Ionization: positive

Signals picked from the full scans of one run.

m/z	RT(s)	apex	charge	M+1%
616.572	890	1.2e1	-	-
558.485	890	1.1e1	-	-
495.484	890	9.3e0	-	-
566.559	890	2.5e1	-	-
548.508	890	2.1e1	-	-
540.194	890	2.1e1	-	-
313.900	890	1.4e1	-	-
592.580	891	1.9e1	-	-
141.956	891	1.6e1	-	-
112.975	891	6.1e0	-	-
467.272	891	2.9e1	-	-
580.579	891	2.4e1	-	-
685.126	891	1.5e1	-	-
117.962	891	1.4e1	-	-
504.450	891	1.2e1	-	-
102.129	891	1.0e1	-	-
167.989	891	1.0e1	-	-
338.330	892	2.0e1	-	-
494.475	892	1.9e1	-	-
618.587	892	1.5e1	-	-
291.608	892	1.2e1	-	-
408.367	892	1.1e1	-	-
480.466	892	1.3e1	-	-
535.508	892	9.1e0	-	-
482.455	893	2.0e1	-	-
100.961	893	1.3e1	-	-
600.428	893	1.2e1	-	-
688.666	893	1.0e1	-	-
142.994	893	3.0e1	-	-
542.207	893	1.8e1	-	-
497.477	893	1.1e1	-	-
282.913	893	1.0e1	-	-
186.983	894	4.6e1	-	-
584.648	894	6.4e0	-	-
520.483	894	2.0e1	-	-
560.514	894	1.8e1	-	-
674.648	894	1.3e1	-	-
622.626	895	2.3e1	-	-
594.597	895	2.1e1	-	-
496.492	895	1.8e1	-	-
568.572	895	1.6e1	-	-
588.546	895	1.6e1	-	-
562.546	895	1.5e1	-	-
290.608	895	1.2e1	-	-
188.979	895	1.1e1	-	-
686.527	895	1.0e1	-	-
270.098	896	3.7e1	-	-
548.523	896	2.0e1	-	-
532.490	896	1.8e1	-	-
534.513	896	1.7e1	-	-
574.523	896	1.4e1	-	-
553.532	896	1.4e1	-	-
518.464	896	1.2e1	-	-
223.992	897	3.0e1	-	-
448.253	897	2.7e1	-	-
590.552	897	2.5e1	-	-
620.613	897	1.7e1	-	-
113.513	897	1.2e1	-	-
565.549	897	1.1e1	-	-
504.445	897	1.8e1	-	-
536.515	898	3.2e1	-	-
596.602	898	1.9e1	-	-
648.617	898	1.7e1	-	-
224.981	898	6.1e0	-	-
541.193	898	3.6e1	-	-
284.909	898	3.5e1	-	-
508.474	898	3.0e1	-	-
537.187	898	1.6e1	-	-
100.958	898	1.4e1	-	-
650.645	898	1.4e1	-	-
492.450	898	1.2e1	-	-
702.669	898	1.0e1	-	-
505.459	898	7.1e0	-	-
520.492	899	2.4e1	-	-
494.464	899	2.1e1	-	-
543.201	899	1.8e1	-	-
270.595	899	1.0e1	-	-
604.564	899	1.6e1	-	-
125.971	899	1.2e1	-	-
599.399	899	1.0e1	-	-
102.094	899	7.1e0	-	-
522.493	900	2.8e1	-	-
453.776	900	2.3e1	-	-
561.506	900	1.1e1	-	-
510.494	900	2.5e1	-	-
534.504	900	2.4e1	-	-
338.342	900	1.8e1	-	-
542.194	900	1.4e1	-	-
223.991	901	3.8e1	-	-
158.967	901	2.2e1	-	-
149.024	901	1.6e1	-	-
525.520	901	1.4e1	-	-
592.581	901	2.8e1	-	-
624.627	901	2.3e1	-	-
117.960	901	2.2e1	-	-
482.470	901	2.0e1	-	-
621.609	901	1.4e1	-	-
506.256	901	1.3e1	-	-
101.965	901	1.1e1	-	-
242.891	901	9.1e0	-	-
